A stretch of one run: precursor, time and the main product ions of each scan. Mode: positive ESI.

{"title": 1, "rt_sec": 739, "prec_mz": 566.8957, "peak_mz": [124.043, 158.965, 226.951, 231.276, 241.280, 247.164, 251.164, 281.308, 282.318, 283.314, 284.291, 294.936, 323.211, 362.920, 367.194, 380.241, 400.328, 497.368, 510.559, 512.610, 514.513, 547.327, 563.368, 564.341, 564.377, 564.608, 565.329, 565.382], "intensity": [8, 24, 100, 8, 9, 9, 8, 9, 17, 11, 21, 10, 9, 11, 8, 9, 8, 13, 28, 10, 8, 8, 12, 11, 38, 11, 14, 15]}

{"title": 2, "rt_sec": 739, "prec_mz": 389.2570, "peak_mz": [108.081, 129.063, 140.177, 149.026, 163.104, 205.088, 214.960, 219.852, 220.248, 227.121, 271.150, 279.153, 295.182, 296.332, 303.203, 306.097, 322.175, 331.145, 331.197, 331.240, 332.180, 340.753, 341.194, 373.164, 387.181, 387.240, 387.291, 389.252], "intensity": [9, 8, 8, 15, 9, 9, 7, 7, 8, 9, 8, 8, 9, 7, 10, 7, 9, 7, 8, 12, 8, 9, 8, 8, 8, 25, 13, 100]}

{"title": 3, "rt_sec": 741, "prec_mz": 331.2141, "peak_mz": [91.056, 101.060, 109.099, 115.032, 123.086, 137.094, 137.133, 162.135, 189.127, 193.081, 213.109, 215.121, 231.089, 240.264, 273.140, 274.036, 275.132, 276.155, 288.289, 291.345, 329.103, 329.168, 329.201], "intensity": [78, 96, 88, 67, 73, 82, 67, 59, 84, 100, 69, 88, 71, 45, 29, 67, 65, 73, 24, 39, 57, 59, 53]}

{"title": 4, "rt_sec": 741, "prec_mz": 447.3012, "peak_mz": [107.966, 113.064, 158.995, 161.024, 177.125, 219.098, 226.950, 237.103, 251.092, 259.019, 272.020, 289.178, 305.151, 313.165, 321.138, 333.156, 333.267, 341.182, 359.290, 360.290, 361.262, 379.261, 385.314, 404.329, 445.233, 445.283, 445.323, 445.365], "intensity": [29, 29, 30, 30, 31, 30, 28, 30, 28, 34, 44, 36, 37, 28, 30, 32, 32, 46, 29, 28, 48, 34, 33, 28, 56, 55, 79, 100]}

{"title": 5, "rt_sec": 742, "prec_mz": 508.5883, "peak_mz": [109.103, 127.070, 135.041, 171.059, 207.131, 207.185, 208.138, 215.124, 254.285, 271.292, 282.318, 284.288, 330.339, 349.213, 358.208, 371.175, 381.252, 393.232, 417.294, 432.353, 439.234, 464.518, 465.512, 505.331, 506.347, 506.387, 506.430, 508.581], "intensity": [9, 9, 9, 8, 8, 10, 8, 8, 12, 9, 10, 9, 8, 10, 8, 10, 10, 8, 8, 8, 8, 15, 12, 64, 34, 8, 9, 100]}

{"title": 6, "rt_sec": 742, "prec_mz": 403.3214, "peak_mz": [132.989, 135.085, 158.965, 181.085, 193.091, 194.059, 217.123, 219.222, 223.102, 233.121, 236.150, 237.137, 256.186, 270.201, 271.151, 273.167, 278.147, 289.154, 307.140, 331.206, 337.164, 341.167, 345.286, 347.194, 356.256, 401.265, 401.300, 403.317], "intensity": [40, 48, 38, 39, 50, 43, 41, 38, 42, 39, 47, 39, 44, 38, 37, 51, 39, 46, 38, 46, 38, 38, 43, 61, 38, 50, 100, 90]}

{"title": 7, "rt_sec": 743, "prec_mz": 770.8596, "peak_mz": [123.079, 183.183, 215.159, 226.951, 231.104, 236.144, 294.936, 304.299, 322.682, 362.925, 363.929, 377.239, 430.918, 431.911, 467.315, 494.562, 508.347, 513.403, 522.578, 523.595, 591.860, 638.860, 741.688, 767.604, 767.707, 768.635, 768.691, 768.738], "intensity": [15, 14, 16, 100, 14, 13, 20, 14, 14, 94, 25, 14, 51, 15, 14, 13, 18, 15, 23, 13, 13, 14, 15, 20, 18, 23, 18, 20]}

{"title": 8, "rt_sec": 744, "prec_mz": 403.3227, "peak_mz": [120.878, 151.114, 153.053, 155.067, 180.149, 193.089, 211.097, 226.953, 236.154, 251.221, 261.198, 269.066, 271.153, 274.701, 277.154, 283.700, 314.162, 317.175, 329.197, 331.207, 333.208, 333.243, 338.938, 343.221, 347.270, 385.284, 401.298, 401.356], "intensity": [47, 63, 56, 51, 52, 61, 49, 44, 61, 46, 58, 44, 44, 58, 49, 60, 52, 46, 49, 52, 47, 45, 52, 100, 52, 54, 53, 53]}

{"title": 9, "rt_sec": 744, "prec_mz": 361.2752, "peak_mz": [91.060, 106.087, 121.106, 149.090, 153.100, 158.965, 163.074, 165.123, 184.178, 226.950, 227.133, 233.120, 245.996, 247.130, 265.111, 275.130, 275.159, 277.154, 293.178, 300.199, 303.151, 303.186, 305.199, 313.200, 315.175, 345.252, 359.215, 359.246], "intensity": [55, 36, 32, 33, 38, 71, 29, 38, 39, 100, 38, 48, 37, 35, 28, 40, 39, 35, 34, 41, 30, 52, 32, 29, 35, 57, 46, 32]}

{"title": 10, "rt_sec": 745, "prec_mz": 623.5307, "peak_mz": [99.083, 100.116, 157.103, 158.963, 199.002, 209.085, 216.923, 219.133, 226.948, 233.184, 235.128, 263.206, 277.168, 282.144, 286.297, 307.160, 313.196, 327.170, 337.237, 354.889, 389.342, 475.331, 482.093, 486.385, 520.586, 521.575, 522.599, 621.417], "intensity": [24, 17, 17, 52, 18, 20, 44, 17, 21, 17, 17, 19, 21, 19, 16, 17, 17, 17, 17, 17, 17, 17, 18, 17, 31, 17, 19, 100]}

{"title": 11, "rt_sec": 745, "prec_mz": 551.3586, "peak_mz": [123.040, 138.060, 166.120, 215.124, 226.249, 237.097, 240.264, 254.282, 268.297, 270.316, 282.317, 326.336, 347.144, 354.375, 393.192, 436.484, 464.525, 465.526, 492.546, 505.345, 506.572, 511.417, 540.920, 548.324, 549.266, 549.350, 549.464, 551.356], "intensity": [21, 23, 28, 20, 20, 21, 21, 36, 23, 23, 50, 21, 22, 21, 21, 27, 37, 33, 32, 21, 23, 29, 23, 32, 25, 29, 20, 100]}

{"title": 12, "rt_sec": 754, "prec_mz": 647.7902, "peak_mz": [173.156, 215.127, 226.955, 242.926, 243.939, 247.171, 282.144, 319.189, 320.784, 339.101, 352.352, 352.898, 362.922, 366.220, 377.291, 408.289, 409.271, 443.261, 460.411, 583.313, 621.881, 634.607, 644.579, 645.381, 645.445, 645.525, 645.564, 645.628], "intensity": [47, 56, 100, 76, 84, 52, 53, 43, 50, 51, 43, 46, 65, 47, 45, 45, 48, 53, 47, 50, 46, 43, 79, 72, 71, 61, 96, 43]}

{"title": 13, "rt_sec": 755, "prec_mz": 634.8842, "peak_mz": [97.100, 107.088, 124.123, 127.148, 158.962, 163.069, 197.092, 226.952, 227.958, 270.119, 309.128, 335.208, 345.245, 350.338, 362.934, 363.173, 363.243, 405.354, 406.886, 421.116, 431.910, 527.434, 547.863, 570.524, 631.397, 631.527, 632.501, 632.556], "intensity": [7, 6, 7, 8, 29, 11, 7, 100, 7, 7, 7, 7, 7, 7, 9, 6, 6, 6, 7, 7, 9, 6, 8, 6, 9, 8, 10, 8]}

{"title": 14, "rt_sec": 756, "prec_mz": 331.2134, "peak_mz": [164.110, 192.813, 197.078, 223.137, 241.271, 245.057, 259.176, 273.144, 275.160, 286.163, 301.169, 329.195], "intensity": [57, 41, 82, 69, 67, 41, 76, 100, 82, 86, 86, 84]}

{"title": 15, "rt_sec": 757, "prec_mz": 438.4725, "peak_mz": [111.123, 151.036, 153.090, 161.138, 164.919, 179.098, 186.186, 187.194, 191.172, 194.092, 207.145, 223.131, 231.131, 233.041, 237.048, 239.121, 263.161, 267.118, 280.168, 291.191, 301.187, 323.144, 348.298, 371.174, 375.174, 377.213, 436.247, 436.355], "intensity": [26, 29, 28, 24, 25, 28, 100, 29, 33, 28, 26, 26, 24, 27, 25, 28, 29, 28, 29, 26, 25, 24, 25, 57, 25, 26, 30, 31]}

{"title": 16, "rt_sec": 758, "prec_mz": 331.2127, "peak_mz": [123.079, 183.992, 190.059, 191.103, 229.156, 231.128, 236.895, 247.115, 252.146, 257.152, 259.128, 263.077, 273.149, 273.173, 274.207, 275.121, 281.179, 313.109, 329.192, 331.213], "intensity": [14, 15, 7, 16, 11, 18, 12, 15, 14, 15, 20, 14, 18, 16, 18, 11, 14, 19, 24, 100]}

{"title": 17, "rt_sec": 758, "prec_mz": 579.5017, "peak_mz": [107.092, 123.119, 125.132, 131.070, 142.159, 210.086, 219.065, 221.221, 226.951, 242.925, 254.283, 255.301, 256.265, 257.266, 282.315, 283.316, 435.234, 451.168, 462.809, 468.508, 489.202, 492.550, 510.558, 513.364, 520.572, 531.363, 577.381, 577.469], "intensity": [33, 34, 36, 32, 30, 30, 29, 38, 52, 48, 100, 32, 30, 34, 57, 37, 40, 32, 31, 34, 30, 44, 32, 30, 30, 48, 83, 51]}

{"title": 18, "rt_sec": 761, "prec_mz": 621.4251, "peak_mz": [141.131, 185.131, 226.949, 258.286, 308.191, 353.126, 364.291, 365.150, 369.090, 380.382, 436.269, 476.313, 489.310, 520.586, 521.386, 521.585, 523.606, 525.233, 551.373, 556.347, 562.628, 604.362, 619.376, 619.418, 619.539, 619.585, 619.907, 621.419], "intensity": [22, 24, 35, 22, 22, 22, 25, 22, 26, 22, 24, 38, 23, 29, 26, 32, 28, 23, 22, 28, 22, 22, 65, 40, 23, 43, 30, 100]}

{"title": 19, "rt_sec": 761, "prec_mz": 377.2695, "peak_mz": [99.077, 107.047, 107.963, 121.109, 124.088, 150.096, 191.068, 193.088, 211.132, 217.140, 223.090, 240.095, 257.149, 269.067, 277.137, 307.154, 309.126, 317.137, 317.176, 319.200, 331.259, 333.280, 359.260, 360.151, 375.187, 375.231, 375.300, 377.274], "intensity": [19, 23, 23, 19, 24, 18, 20, 21, 17, 24, 25, 23, 22, 22, 22, 19, 23, 22, 18, 18, 19, 21, 36, 22, 39, 100, 23, 43]}

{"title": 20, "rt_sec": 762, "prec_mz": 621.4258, "peak_mz": [114.099, 158.970, 169.044, 179.069, 216.920, 226.953, 237.100, 256.278, 277.188, 283.314, 284.294, 347.141, 434.234, 446.320, 449.255, 467.531, 520.577, 522.601, 551.354, 561.306, 561.377, 591.430, 592.273, 600.351, 604.645, 618.383, 619.383, 619.518], "intensity": [37, 84, 32, 37, 82, 100, 33, 37, 42, 39, 37, 34, 37, 37, 34, 34, 57, 36, 34, 34, 40, 37, 34, 40, 34, 38, 50, 41]}

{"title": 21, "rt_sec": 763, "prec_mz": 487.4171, "peak_mz": [177.167, 181.059, 182.096, 215.098, 226.947, 257.139, 261.163, 277.151, 296.303, 333.349, 335.132, 355.092, 355.171, 359.207, 363.292, 371.291, 374.196, 375.280, 403.225, 429.289, 431.311, 432.353, 447.254, 472.411, 485.273, 485.357, 485.388, 485.772], "intensity": [40, 41, 49, 57, 40, 41, 41, 46, 41, 46, 42, 46, 40, 41, 45, 44, 42, 61, 44, 40, 41, 41, 44, 58, 79, 50, 100, 46]}

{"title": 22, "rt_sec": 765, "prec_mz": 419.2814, "peak_mz": [129.050, 148.933, 149.833, 152.038, 158.965, 173.056, 177.096, 180.117, 235.109, 235.134, 237.106, 251.120, 261.041, 282.144, 285.081, 293.209, 305.214, 309.142, 319.185, 359.243, 363.209, 363.251, 401.257, 417.190, 417.261, 417.282, 417.295, 419.278], "intensity": [15, 18, 16, 19, 19, 17, 20, 17, 15, 17, 16, 15, 16, 17, 14, 15, 15, 15, 17, 28, 19, 17, 14, 14, 36, 24, 26, 100]}

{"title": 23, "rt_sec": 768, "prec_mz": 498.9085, "peak_mz": [90.976, 158.965, 161.019, 181.083, 205.088, 219.112, 226.952, 254.112, 254.289, 275.137, 289.137, 295.152, 305.169, 337.153, 339.199, 360.180, 389.016, 404.349, 415.316, 426.274, 433.235, 441.315, 495.570, 496.328, 496.558, 496.584, 496.822, 497.333], "intensity": [11, 100, 11, 17, 11, 12, 97, 15, 12, 12, 12, 12, 11, 11, 13, 13, 11, 12, 13, 11, 13, 12, 20, 49, 15, 24, 31, 21]}

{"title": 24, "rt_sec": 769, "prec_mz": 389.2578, "peak_mz": [105.954, 120.083, 121.100, 121.966, 137.056, 149.030, 158.045, 164.153, 166.100, 178.984, 193.084, 215.126, 245.148, 247.174, 253.143, 263.151, 275.154, 287.142, 303.155, 317.228, 331.191, 331.255, 333.180, 335.361, 341.192, 356.203, 387.195, 387.235], "intensity": [49, 36, 39, 40, 34, 43, 38, 43, 44, 35, 40, 44, 36, 39, 48, 48, 37, 41, 36, 45, 50, 42, 35, 43, 36, 50, 72, 100]}

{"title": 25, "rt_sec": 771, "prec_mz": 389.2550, "peak_mz": [121.966, 133.087, 149.913, 154.973, 162.097, 163.117, 178.984, 193.078, 205.079, 218.127, 225.119, 235.124, 237.115, 237.146, 241.852, 243.008, 263.156, 276.827, 303.235, 321.126, 331.281, 332.303, 335.186, 343.096, 374.200, 387.241, 387.290, 387.342], "intensity": [40, 48, 44, 47, 53, 55, 45, 57, 46, 40, 41, 40, 41, 39, 78, 49, 40, 47, 51, 51, 56, 45, 49, 43, 43, 94, 100, 44]}

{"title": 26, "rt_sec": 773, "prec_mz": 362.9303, "peak_mz": [123.039, 125.021, 132.989, 137.059, 155.072, 158.964, 159.968, 187.977, 207.100, 218.092, 226.951, 232.929, 245.104, 251.124, 254.866, 278.174, 283.155, 289.189, 295.159, 303.159, 306.199, 307.203, 318.208, 321.936, 345.249, 361.159, 361.233, 361.270], "intensity": [8, 9, 8, 9, 9, 100, 9, 9, 9, 9, 33, 8, 10, 8, 8, 9, 10, 9, 9, 9, 9, 13, 8, 8, 9, 23, 41, 67]}

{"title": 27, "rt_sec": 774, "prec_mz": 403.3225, "peak_mz": [143.087, 150.064, 151.076, 151.144, 164.164, 175.898, 193.095, 219.136, 221.118, 236.154, 251.124, 255.148, 274.161, 287.165, 303.187, 317.170, 317.243, 332.213, 333.164, 333.199, 333.655, 343.155, 347.257, 358.239, 383.245, 384.204, 401.194, 401.295], "intensity": [52, 58, 41, 55, 46, 45, 66, 52, 57, 48, 41, 46, 45, 66, 53, 45, 45, 63, 43, 63, 45, 60, 95, 45, 46, 45, 45, 100]}

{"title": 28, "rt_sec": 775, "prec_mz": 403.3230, "peak_mz": [111.079, 140.091, 161.143, 175.036, 178.992, 193.086, 205.045, 207.102, 227.106, 236.142, 243.136, 261.186, 263.151, 271.157, 273.160, 287.150, 301.121, 306.216, 315.148, 317.378, 331.211, 334.931, 335.150, 361.194, 365.249, 375.263, 401.306, 403.318], "intensity": [31, 45, 45, 34, 46, 30, 35, 35, 37, 31, 35, 30, 30, 38, 32, 31, 30, 31, 35, 32, 50, 31, 31, 32, 33, 32, 73, 100]}

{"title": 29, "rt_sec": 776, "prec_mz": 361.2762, "peak_mz": [109.103, 121.102, 123.046, 123.079, 124.086, 125.136, 137.097, 149.008, 158.963, 159.970, 168.137, 202.126, 223.126, 227.118, 235.057, 235.091, 245.172, 276.052, 277.141, 292.154, 299.165, 301.142, 301.207, 305.210, 327.113, 327.153, 359.176, 361.271], "intensity": [16, 20, 17, 18, 15, 15, 16, 14, 100, 15, 18, 15, 19, 15, 16, 15, 15, 25, 16, 14, 17, 25, 18, 21, 19, 15, 15, 61]}

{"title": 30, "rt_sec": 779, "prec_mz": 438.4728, "peak_mz": [110.106, 111.117, 139.147, 169.176, 177.093, 181.082, 186.185, 196.211, 197.073, 208.132, 209.118, 214.219, 229.820, 232.893, 268.300, 270.247, 289.141, 303.204, 321.168, 325.153, 329.129, 371.164, 371.207, 372.155, 404.321, 435.313, 435.371, 436.277], "intensity": [16, 15, 13, 16, 16, 13, 100, 16, 15, 13, 17, 56, 15, 20, 14, 17, 18, 15, 13, 18, 14, 15, 17, 15, 15, 14, 16, 24]}

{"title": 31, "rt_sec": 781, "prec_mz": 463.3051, "peak_mz": [123.044, 135.083, 158.963, 171.066, 200.198, 209.083, 221.111, 233.114, 235.130, 251.133, 281.149, 292.201, 301.180, 319.217, 333.236, 334.174, 335.168, 336.222, 366.394, 373.339, 396.237, 405.234, 406.216, 416.372, 461.267, 461.324, 461.359, 463.301], "intensity": [19, 12, 20, 16, 12, 11, 12, 12, 14, 17, 13, 13, 12, 14, 11, 12, 14, 11, 12, 20, 16, 12, 11, 16, 20, 15, 34, 100]}

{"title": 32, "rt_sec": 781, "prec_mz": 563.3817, "peak_mz": [135.037, 149.867, 158.967, 226.953, 227.955, 235.240, 248.139, 255.297, 256.255, 280.272, 282.318, 284.290, 285.295, 289.286, 321.240, 335.207, 352.897, 364.287, 371.198, 371.283, 381.271, 440.294, 458.294, 491.323, 510.564, 524.389, 561.373, 561.478], "intensity": [9, 11, 43, 100, 19, 11, 10, 9, 9, 10, 16, 21, 11, 9, 10, 10, 9, 10, 9, 11, 12, 9, 9, 9, 11, 12, 27, 26]}

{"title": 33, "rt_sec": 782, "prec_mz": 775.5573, "peak_mz": [179.085, 179.106, 205.193, 226.952, 228.958, 243.943, 264.124, 265.105, 272.187, 303.235, 313.176, 333.203, 362.928, 417.294, 421.484, 451.177, 491.266, 500.316, 507.134, 522.595, 573.161, 592.854, 671.019, 771.665, 772.588, 773.587, 773.862, 775.548], "intensity": [23, 18, 22, 44, 19, 33, 33, 22, 19, 18, 20, 19, 27, 24, 22, 21, 21, 22, 24, 51, 20, 20, 20, 25, 28, 53, 21, 100]}

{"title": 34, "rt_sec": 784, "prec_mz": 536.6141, "peak_mz": [123.125, 139.020, 226.252, 226.948, 231.058, 231.095, 254.290, 255.295, 256.263, 268.306, 277.175, 285.298, 285.322, 300.323, 319.145, 329.197, 405.229, 459.377, 467.276, 469.212, 469.314, 492.535, 492.696, 497.290, 530.436, 534.370, 534.601, 536.611], "intensity": [13, 14, 13, 19, 13, 14, 12, 14, 21, 13, 23, 12, 14, 12, 13, 14, 13, 12, 12, 13, 12, 17, 16, 13, 13, 14, 15, 100]}

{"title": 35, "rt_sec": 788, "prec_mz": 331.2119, "peak_mz": [73.996, 83.968, 104.065, 122.074, 123.114, 137.075, 161.130, 176.857, 181.868, 199.090, 221.079, 227.064, 240.273, 245.060, 256.135, 263.145, 280.855, 312.173, 329.190, 331.210], "intensity": [13, 14, 14, 19, 14, 18, 13, 12, 15, 12, 17, 15, 17, 11, 13, 14, 9, 16, 11, 100]}

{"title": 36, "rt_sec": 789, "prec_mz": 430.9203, "peak_mz": [81.057, 90.979, 111.045, 130.158, 135.051, 135.095, 158.965, 159.971, 160.969, 175.030, 194.825, 226.951, 227.956, 244.839, 245.120, 253.114, 261.154, 275.121, 279.157, 287.694, 301.104, 305.217, 311.133, 331.198, 349.332, 361.262, 365.139, 429.189], "intensity": [5, 14, 6, 5, 7, 6, 100, 7, 6, 6, 8, 36, 6, 6, 6, 7, 6, 6, 7, 7, 6, 6, 5, 8, 7, 6, 6, 5]}

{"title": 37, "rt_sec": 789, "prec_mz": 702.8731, "peak_mz": [158.966, 226.952, 227.956, 294.939, 362.926, 363.928, 430.916, 431.916, 434.897], "intensity": [9, 100, 10, 17, 32, 8, 18, 6, 5]}

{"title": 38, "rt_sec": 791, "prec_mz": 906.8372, "peak_mz": [158.964, 174.967, 177.127, 226.952, 227.954, 252.228, 255.180, 294.939, 313.088, 349.251, 362.928, 364.941, 378.901, 399.183, 430.914, 431.920, 432.916, 498.904, 499.901, 524.599, 566.891, 613.901, 634.873, 702.866, 703.925, 753.072, 770.849, 838.839], "intensity": [23, 7, 9, 49, 7, 7, 7, 17, 8, 7, 54, 7, 9, 9, 100, 13, 8, 63, 11, 7, 41, 9, 13, 14, 8, 9, 8, 16]}

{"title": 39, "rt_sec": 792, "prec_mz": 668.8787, "peak_mz": [115.115, 133.078, 158.963, 212.145, 226.949, 228.955, 258.908, 272.174, 279.123, 279.193, 282.154, 294.938, 325.061, 344.232, 346.970, 362.925, 380.917, 396.884, 414.818, 416.270, 430.919, 475.236, 498.895, 541.449, 566.922, 653.523, 666.526, 666.890], "intensity": [17, 18, 45, 19, 100, 16, 17, 19, 16, 16, 18, 17, 19, 15, 16, 42, 15, 23, 23, 15, 61, 17, 16, 17, 32, 16, 17, 19]}

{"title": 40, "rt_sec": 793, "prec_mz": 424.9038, "peak_mz": [109.028, 158.963, 160.969, 163.148, 167.805, 170.996, 175.041, 175.141, 179.072, 194.986, 196.124, 210.964, 212.102, 220.021, 220.935, 243.052, 258.136, 258.900, 266.127, 291.229, 308.883, 337.179, 363.201, 365.090, 365.237, 376.267, 422.196, 423.362], "intensity": [45, 62, 31, 41, 46, 30, 42, 31, 47, 33, 35, 40, 37, 35, 100, 34, 37, 39, 36, 34, 39, 34, 33, 34, 33, 33, 40, 31]}

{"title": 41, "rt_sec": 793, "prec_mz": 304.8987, "peak_mz": [91.054, 155.965, 159.859, 167.112, 202.146, 209.086, 215.034, 215.156, 215.887, 216.850, 227.178, 230.977, 231.137, 237.876, 243.232, 249.109, 256.871, 256.931, 261.926, 262.055, 263.090, 264.169, 282.104, 303.139, 303.178, 303.235], "intensity": [63, 46, 46, 56, 96, 65, 72, 70, 52, 68, 70, 100, 76, 52, 17, 63, 72, 57, 50, 74, 96, 67, 56, 72, 85, 61]}

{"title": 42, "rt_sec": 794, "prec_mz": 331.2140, "peak_mz": [93.023, 104.989, 139.077, 147.114, 158.892, 165.085, 178.888, 194.883, 199.143, 201.874, 208.888, 217.035, 221.115, 222.900, 225.044, 225.780, 229.084, 232.929, 248.876, 250.858, 264.056, 268.262, 286.881, 307.087, 307.373, 321.040, 323.223, 331.209], "intensity": [31, 21, 35, 32, 32, 26, 26, 24, 30, 26, 25, 28, 21, 21, 30, 21, 25, 21, 24, 23, 26, 32, 32, 25, 23, 21, 29, 100]}

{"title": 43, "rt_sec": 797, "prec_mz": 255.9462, "peak_mz": [118.055, 123.081, 140.917, 141.025, 142.917, 149.098, 149.134, 151.146, 158.927, 167.032, 170.932, 174.036, 174.943, 176.936, 184.927, 185.028, 186.918, 188.955, 198.938, 204.933, 209.057, 214.915, 222.900, 232.925, 232.948, 237.118, 242.946, 250.909], "intensity": [38, 63, 37, 34, 45, 42, 37, 34, 91, 48, 53, 43, 38, 35, 39, 45, 37, 43, 35, 51, 39, 59, 38, 100, 39, 45, 35, 41]}

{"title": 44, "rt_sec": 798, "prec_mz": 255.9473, "peak_mz": [107.094, 137.096, 140.918, 141.046, 142.991, 147.083, 151.100, 158.926, 165.902, 170.927, 176.931, 178.986, 186.036, 186.925, 192.984, 196.944, 198.941, 201.942, 202.964, 203.901, 213.935, 214.010, 214.919, 219.024, 222.944, 232.928, 236.947, 241.030], "intensity": [38, 39, 85, 44, 48, 51, 50, 77, 38, 30, 33, 32, 33, 66, 53, 40, 72, 40, 44, 32, 37, 36, 45, 49, 37, 100, 34, 39]}

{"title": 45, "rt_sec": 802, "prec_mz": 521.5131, "peak_mz": [305.141, 319.113, 366.215, 368.210, 368.447, 368.848, 370.846, 384.788, 387.832, 395.476, 395.932, 404.493, 413.257, 428.838, 433.814, 433.831, 442.053, 442.483, 445.059, 451.481, 460.803, 480.491, 480.980, 482.819, 489.503, 498.488, 507.491, 516.511], "intensity": [46, 38, 41, 44, 53, 45, 39, 39, 50, 48, 58, 46, 43, 58, 47, 40, 39, 100, 62, 44, 40, 81, 47, 40, 49, 42, 41, 44]}

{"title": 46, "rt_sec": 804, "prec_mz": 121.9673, "peak_mz": [103.966, 105.958, 106.064, 107.072], "intensity": [71, 39, 100, 68]}

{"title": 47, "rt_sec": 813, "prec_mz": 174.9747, "peak_mz": [87.940, 92.900, 98.099, 106.993, 118.070, 120.952, 123.959, 132.008, 132.908, 134.940, 156.962, 168.949, 174.972], "intensity": [60, 20, 42, 25, 21, 39, 33, 38, 37, 43, 100, 53, 40]}

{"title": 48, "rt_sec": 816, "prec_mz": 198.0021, "peak_mz": [54.081, 77.077, 106.994, 116.978, 117.938, 119.019, 120.952, 129.953, 134.986, 135.949, 138.006, 138.953, 139.949, 140.950, 140.975, 156.962, 157.965, 157.985, 158.972, 168.070, 168.964, 174.985, 175.006, 175.971, 176.982, 177.071, 185.101, 186.947], "intensity": [30, 21, 37, 94, 35, 32, 52, 18, 40, 26, 37, 45, 64, 28, 49, 100, 24, 35, 60, 36, 36, 66, 18, 39, 56, 8, 28, 36]}

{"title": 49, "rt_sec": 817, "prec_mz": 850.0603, "peak_mz": [223.099, 428.096, 540.731, 598.708, 656.762, 659.811, 662.175, 694.656, 698.669, 711.528, 718.724, 740.664, 746.330, 752.623, 778.472, 801.637, 804.435, 807.994, 808.108, 808.988, 809.472, 809.557, 810.090], "intensity": [17, 5, 16, 12, 26, 28, 31, 21, 25, 22, 13, 18, 20, 26, 17, 19, 12, 100, 7, 22, 10, 12, 25]}

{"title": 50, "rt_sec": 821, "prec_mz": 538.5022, "peak_mz": [100.968, 149.042, 150.972, 236.135, 239.090, 253.130, 298.808, 326.998, 339.980, 341.869, 379.838, 379.885, 395.480, 400.795, 404.481, 420.802, 424.476, 426.414, 437.383, 451.485, 451.989, 456.868, 473.731, 487.462, 487.501, 488.750, 507.505, 514.798], "intensity": [46, 48, 41, 64, 46, 45, 46, 50, 81, 38, 66, 76, 60, 46, 56, 52, 100, 48, 66, 45, 46, 48, 43, 45, 61, 59, 48, 45]}

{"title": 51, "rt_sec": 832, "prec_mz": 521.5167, "peak_mz": [96.044, 118.976, 135.055, 237.026, 300.851, 386.465, 395.481, 397.982, 406.986, 410.810, 414.777, 424.977, 433.486, 442.490, 442.993, 451.487, 453.051, 454.005, 456.005, 461.341, 463.001, 464.789, 480.490, 480.997, 495.763, 498.491, 507.492, 507.995], "intensity": [35, 39, 39, 28, 28, 33, 43, 31, 29, 30, 31, 35, 37, 73, 36, 76, 39, 39, 35, 36, 34, 36, 59, 41, 41, 39, 100, 41]}

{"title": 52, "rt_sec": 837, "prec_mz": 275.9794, "peak_mz": [115.968, 132.958, 133.912, 134.946, 151.964, 152.999, 156.983, 158.927, 169.936, 170.962, 172.940, 173.058, 175.009, 185.030, 185.919, 193.914, 195.918, 198.927, 199.941, 200.925, 206.993, 213.920, 216.939, 230.889, 234.950, 235.949, 252.965, 260.118], "intensity": [30, 20, 20, 21, 33, 22, 24, 36, 17, 25, 21, 34, 30, 36, 20, 30, 34, 44, 26, 31, 30, 26, 30, 24, 100, 31, 22, 23]}

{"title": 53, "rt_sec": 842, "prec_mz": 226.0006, "peak_mz": [97.936, 98.963, 101.954, 102.935, 104.962, 114.958, 120.953, 127.975, 128.040, 128.952, 136.930, 138.969, 140.982, 141.933, 145.061, 148.950, 156.973, 157.015, 158.964, 163.155, 171.110, 174.989, 176.989, 179.055, 184.124, 184.971, 212.067, 212.841], "intensity": [34, 23, 39, 30, 29, 23, 32, 28, 34, 31, 26, 64, 27, 14, 37, 29, 30, 14, 28, 33, 28, 41, 30, 37, 25, 100, 20, 28]}

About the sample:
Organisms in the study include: Acropora, Porites
MS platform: maXis
Study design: Coral holobionts on remote reef islands were sampled along transects across the interface with competing algae or other corals. Samples A to E run from coral, through the interaction zone, into the competitor. The study tests how self versus non-self interactions change the coral metabolome.
Sample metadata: extract: 70% methanol; transect sample: E; method: maXis qTOF positive mode; material: coral or algae tissue disc; setting: Starbuck island
Title: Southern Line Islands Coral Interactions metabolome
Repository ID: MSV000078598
